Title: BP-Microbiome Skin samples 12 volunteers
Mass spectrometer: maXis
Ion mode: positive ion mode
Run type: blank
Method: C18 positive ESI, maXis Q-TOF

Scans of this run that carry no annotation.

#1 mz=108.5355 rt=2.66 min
ProductMz  RA
95.010  30
97.515  51
98.512  100
98.944  17
99.188  22

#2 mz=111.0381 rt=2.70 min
ProductMz  RA
98.512  100
99.421  39
99.526  40
109.515  40

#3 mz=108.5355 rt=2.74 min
ProductMz  RA
87.003  36
98.015  30
98.512  100
98.717  8
99.487  10
99.513  31
99.882  12

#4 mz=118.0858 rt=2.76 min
ProductMz  RA
117.055  34
118.048  12
118.087  100
118.115  60

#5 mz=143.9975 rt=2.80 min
ProductMz  RA
79.019  57
84.968  49
96.012  5
121.968  100
125.957  37
125.986  50
143.996  38

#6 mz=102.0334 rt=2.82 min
ProductMz  RA
79.018  46
79.992  16
88.024  46
97.028  100

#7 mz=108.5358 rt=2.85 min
ProductMz  RA
87.001  36
89.507  35
95.695  8
96.011  51
96.238  26
96.349  25
98.511  100
98.593  7

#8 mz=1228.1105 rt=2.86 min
ProductMz  RA
220.064  29
221.066  12
238.079  31
277.694  11
307.110  100
307.167  9
308.117  15
411.009  9
543.979  10
676.974  9
922.019  67
923.009  27
1002.785  9
1031.313  8

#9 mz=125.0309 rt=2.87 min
ProductMz  RA
83.517  100
111.540  95
125.035  79

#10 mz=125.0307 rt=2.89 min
ProductMz  RA
124.085  100
125.034  100
125.072  98
125.126  22

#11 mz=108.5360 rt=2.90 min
ProductMz  RA
86.008  64
91.029  100
96.006  81

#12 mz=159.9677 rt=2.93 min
ProductMz  RA
95.083  39
113.963  100
113.978  20
131.975  30
136.009  45
137.970  21
141.090  40
143.136  36
143.996  47
159.967  49

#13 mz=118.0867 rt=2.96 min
ProductMz  RA
91.058  14
118.085  100

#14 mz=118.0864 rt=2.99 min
ProductMz  RA
116.962  17
117.270  13
118.086  100

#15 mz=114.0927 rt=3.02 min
ProductMz  RA
97.024  23
97.067  31
114.090  100

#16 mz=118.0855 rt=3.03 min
ProductMz  RA
80.768  5
84.777  25
99.465  11
107.516  29
118.085  100

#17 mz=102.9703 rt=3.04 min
ProductMz  RA
84.962  87
88.024  100
88.050  41
97.030  90

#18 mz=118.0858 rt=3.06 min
ProductMz  RA
100.956  17
118.087  100

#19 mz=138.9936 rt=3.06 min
ProductMz  RA
84.960  68
97.989  81
116.005  98
121.009  100

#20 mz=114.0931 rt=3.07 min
ProductMz  RA
96.084  31
97.512  17
114.092  100

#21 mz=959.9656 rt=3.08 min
ProductMz  RA
198.992  89
373.783  100
512.876  94
514.039  71
663.654  74
666.921  73
686.624  61
698.883  66
800.654  69
865.023  84
913.030  61
950.505  76
952.553  82
957.996  64

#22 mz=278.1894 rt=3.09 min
ProductMz  RA
76.993  78
105.073  100
150.024  95
158.062  97
204.888  76
233.878  44
258.266  78

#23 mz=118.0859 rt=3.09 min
ProductMz  RA
99.949  11
118.085  100

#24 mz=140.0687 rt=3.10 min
ProductMz  RA
102.970  100
120.978  48
121.100  57
137.049  45
140.070  58

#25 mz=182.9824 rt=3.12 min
ProductMz  RA
97.966  100
105.055  48
111.944  44
113.965  52
115.836  22
115.980  37
118.938  36
125.035  48
140.052  52
141.958  83
141.983  64
159.966  47
165.056  26
177.974  60

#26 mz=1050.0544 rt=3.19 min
ProductMz  RA
114.104  29
127.072  27
129.050  100
129.075  36
130.057  19
132.113  28
226.082  26
476.958  25
675.144  22
876.455  31
891.984  21
922.502  20
961.679  25
1005.941  23

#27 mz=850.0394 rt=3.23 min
ProductMz  RA
203.037  26
237.966  32
247.937  24
297.933  22
304.925  20
317.016  22
441.040  26
534.760  22
674.009  26
705.774  24
767.243  20
808.002  100
808.119  39
810.087  27

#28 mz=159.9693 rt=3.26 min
ProductMz  RA
84.962  56
97.968  31
113.964  100
115.102  50
125.104  39
141.089  50
159.971  35

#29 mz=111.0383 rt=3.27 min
ProductMz  RA
74.975  31
79.016  9
87.001  70
88.003  28
88.023  95
97.027  42
99.012  100
99.979  24
100.031  12
107.944  15
109.037  48

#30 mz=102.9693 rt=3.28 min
ProductMz  RA
79.520  60
84.959  41
97.029  100
99.530  48

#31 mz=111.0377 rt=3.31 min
ProductMz  RA
79.019  65
88.022  100
91.025  45
91.906  44
92.129  46
93.116  33
98.054  76
99.014  73
99.902  73
100.886  32
102.033  76

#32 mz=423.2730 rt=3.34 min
ProductMz  RA
89.062  37
125.030  33
132.073  43
133.082  36
168.109  43
177.113  36
239.145  33
288.922  41
295.703  34
406.245  100
406.764  34
407.273  44
414.762  39
415.260  36

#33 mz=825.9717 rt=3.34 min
ProductMz  RA
261.898  63
263.900  100
265.896  88
338.912  64
426.869  81
461.055  75
463.153  88
469.933  73
526.152  73
531.954  66
565.847  83
714.771  100
769.093  73
788.705  73

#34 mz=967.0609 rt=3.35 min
ProductMz  RA
258.087  24
316.945  36
359.916  34
463.170  23
527.060  24
598.903  29
662.645  23
675.991  26
677.988  35
713.006  31
864.957  24
902.768  26
922.012  100
923.039  30

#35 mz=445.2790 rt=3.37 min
ProductMz  RA
89.060  35
95.048  36
133.086  39
155.195  31
177.108  68
188.107  29
199.125  100
343.690  46
401.222  34
428.275  28
428.777  39
436.772  39
437.290  43
437.756  40

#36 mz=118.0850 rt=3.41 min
ProductMz  RA
116.966  16
117.964  23
118.087  100
118.109  5

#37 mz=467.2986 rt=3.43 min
ProductMz  RA
89.060  45
125.026  43
199.124  41
265.164  44
339.718  47
340.803  37
417.255  62
429.250  45
450.251  50
450.285  42
450.779  38
458.787  100
459.281  40
461.764  38

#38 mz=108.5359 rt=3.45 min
ProductMz  RA
95.314  50
97.518  70
98.512  100
99.534  35
99.695  20
100.126  32
106.519  38

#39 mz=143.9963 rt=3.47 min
ProductMz  RA
84.957  100
91.022  18
100.031  54
100.081  11
111.037  52
111.106  15
125.055  57
125.983  47
143.994  98

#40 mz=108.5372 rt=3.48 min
ProductMz  RA
87.005  46
97.514  73
98.019  52
98.512  100
98.604  20
98.636  28
102.616  50

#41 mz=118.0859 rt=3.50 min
ProductMz  RA
101.027  14
107.510  16
108.715  5
118.084  100

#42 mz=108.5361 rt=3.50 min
ProductMz  RA
89.963  42
97.515  50
98.510  100
98.525  46
102.252  11
104.284  13

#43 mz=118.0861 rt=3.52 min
ProductMz  RA
103.933  14
111.969  16
118.085  100

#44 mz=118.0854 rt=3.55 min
ProductMz  RA
96.519  14
118.085  100

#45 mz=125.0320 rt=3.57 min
ProductMz  RA
84.960  9
101.890  23
102.027  45
107.067  45
125.031  100

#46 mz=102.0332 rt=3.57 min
ProductMz  RA
79.014  44
79.976  16
84.960  43
88.033  53
97.027  100

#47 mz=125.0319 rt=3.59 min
ProductMz  RA
121.929  10
125.031  100

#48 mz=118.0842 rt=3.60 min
ProductMz  RA
87.899  2
98.998  17
100.021  22
100.041  19
118.087  100

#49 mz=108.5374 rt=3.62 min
ProductMz  RA
88.507  53
96.006  66
98.513  100

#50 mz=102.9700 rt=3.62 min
ProductMz  RA
79.016  40
97.029  100

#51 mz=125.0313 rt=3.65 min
ProductMz  RA
104.024  100
106.019  91

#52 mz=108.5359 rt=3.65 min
ProductMz  RA
97.515  62
98.511  100
101.353  32

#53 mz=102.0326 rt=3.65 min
ProductMz  RA
79.016  86
88.024  100

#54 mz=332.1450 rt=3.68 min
ProductMz  RA
105.026  38
107.067  48
113.044  8
123.042  41
127.140  26
149.062  100
177.127  26
221.183  19
247.083  41
308.937  35
315.135  41

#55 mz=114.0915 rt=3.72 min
ProductMz  RA
114.089  100

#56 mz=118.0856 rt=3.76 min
ProductMz  RA
80.473  2
118.086  100

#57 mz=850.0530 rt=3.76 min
ProductMz  RA
264.921  29
276.975  29
298.977  39
299.930  37
309.200  27
319.935  29
431.936  62
456.941  32
489.988  33
507.067  45
527.923  26
807.996  100
808.989  57
809.066  44

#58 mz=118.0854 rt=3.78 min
ProductMz  RA
105.027  21
118.087  100

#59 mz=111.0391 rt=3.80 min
ProductMz  RA
79.016  50
87.005  60
88.023  100
99.013  86
101.049  26

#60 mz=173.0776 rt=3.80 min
ProductMz  RA
114.095  19
132.979  42
150.014  27
173.076  100

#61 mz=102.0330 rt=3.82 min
ProductMz  RA
79.018  47
88.024  100
97.029  80

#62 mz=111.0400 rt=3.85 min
ProductMz  RA
88.023  41
97.031  100
99.014  50
100.090  20

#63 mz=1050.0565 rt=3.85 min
ProductMz  RA
129.051  100
130.052  41
132.108  48
461.141  36
491.807  42
566.245  47
615.056  41
670.802  35
764.827  50
788.539  38
927.485  38
944.960  41
961.853  48
1006.030  45

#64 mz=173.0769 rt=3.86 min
ProductMz  RA
110.102  42
114.089  59
131.970  28
156.101  35
157.086  36
173.080  100

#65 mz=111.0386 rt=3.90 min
ProductMz  RA
88.022  46
97.028  100
99.011  59
99.025  63
105.020  50

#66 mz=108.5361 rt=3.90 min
ProductMz  RA
92.710  42
96.010  32
97.518  35
98.513  100
98.541  10
98.922  5
99.221  9
99.759  8

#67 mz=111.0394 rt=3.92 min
ProductMz  RA
97.028  76
99.013  100
105.016  82
111.043  66

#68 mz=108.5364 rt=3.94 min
ProductMz  RA
77.000  100
91.902  46
105.018  91

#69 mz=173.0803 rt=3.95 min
ProductMz  RA
171.958  21
173.081  100

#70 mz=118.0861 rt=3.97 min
ProductMz  RA
99.279  11
118.086  100

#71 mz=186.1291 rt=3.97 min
ProductMz  RA
125.030  36
125.986  32
143.991  47
162.007  36
163.112  100
176.989  47
181.125  53

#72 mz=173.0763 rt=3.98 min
ProductMz  RA
132.899  20
149.975  9
173.080  100

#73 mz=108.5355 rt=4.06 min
ProductMz  RA
87.005  30
88.504  5
98.511  100
98.581  15
98.948  6
100.094  9

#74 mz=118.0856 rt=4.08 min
ProductMz  RA
104.656  16
118.086  100

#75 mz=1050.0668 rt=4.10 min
ProductMz  RA
122.014  19
129.051  100
132.114  45
158.960  19
159.083  19
319.242  18
620.684  15
680.589  15
707.015  24
857.438  19
895.692  19
919.582  24
955.629  15
975.818  25

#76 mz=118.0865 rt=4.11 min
ProductMz  RA
97.402  13
101.023  17
106.537  23
118.085  100

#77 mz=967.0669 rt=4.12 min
ProductMz  RA
339.025  25
495.960  20
670.025  19
677.942  25
681.020  22
701.102  20
714.924  24
765.712  21
855.448  22
873.109  20
887.714  23
899.516  22
922.003  100
923.995  27

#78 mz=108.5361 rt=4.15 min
ProductMz  RA
87.004  100
90.947  41
96.010  14
98.013  38
99.009  48

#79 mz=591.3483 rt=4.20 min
ProductMz  RA
87.957  14
161.022  14
203.085  13
233.123  28
235.138  19
278.189  100
279.186  55
280.196  15
362.898  14
436.962  19
476.841  23
504.880  16
522.824  15
561.049  14

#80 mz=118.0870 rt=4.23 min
ProductMz  RA
118.064  25
118.085  100
118.139  9
118.169  7
118.211  5

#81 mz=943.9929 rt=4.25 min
ProductMz  RA
173.073  13
314.807  19
401.254  12
431.168  12
487.843  17
512.183  14
536.775  9
635.055  9
681.845  15
712.598  10
777.419  22
796.250  11
836.662  8
943.996  100

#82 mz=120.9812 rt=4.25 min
ProductMz  RA
79.023  78
84.963  90
97.026  100
102.033  71
102.968  59

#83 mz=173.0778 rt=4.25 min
ProductMz  RA
114.095  53
132.014  42
133.965  22
136.859  5
155.104  40
170.974  64
173.079  100

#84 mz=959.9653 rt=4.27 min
ProductMz  RA
140.068  38
267.149  22
338.067  31
351.179  27
360.180  36
367.197  34
447.148  24
484.791  30
549.408  26
590.666  27
606.752  23
707.692  24
957.984  69
959.974  100

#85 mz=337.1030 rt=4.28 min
ProductMz  RA
97.076  100
125.035  43
151.102  57
184.942  46
200.968  30
213.118  51
234.078  48
254.951  29
270.974  49
278.894  58
294.024  42
335.204  19

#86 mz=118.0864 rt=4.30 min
ProductMz  RA
116.964  42
118.088  100
118.118  31

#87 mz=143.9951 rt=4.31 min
ProductMz  RA
79.016  75
84.960  80
104.027  46
111.039  66
120.976  77
121.966  56
125.061  57
125.099  97
143.996  100

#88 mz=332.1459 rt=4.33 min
ProductMz  RA
97.094  38
125.023  28
135.004  35
149.059  100
150.058  19
195.097  40
236.971  49
291.004  24
295.310  28

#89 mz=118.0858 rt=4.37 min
ProductMz  RA
84.103  27
118.087  100

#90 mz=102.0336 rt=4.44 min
ProductMz  RA
79.018  40
88.021  46
97.027  100

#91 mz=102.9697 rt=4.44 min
ProductMz  RA
79.018  100
88.027  13
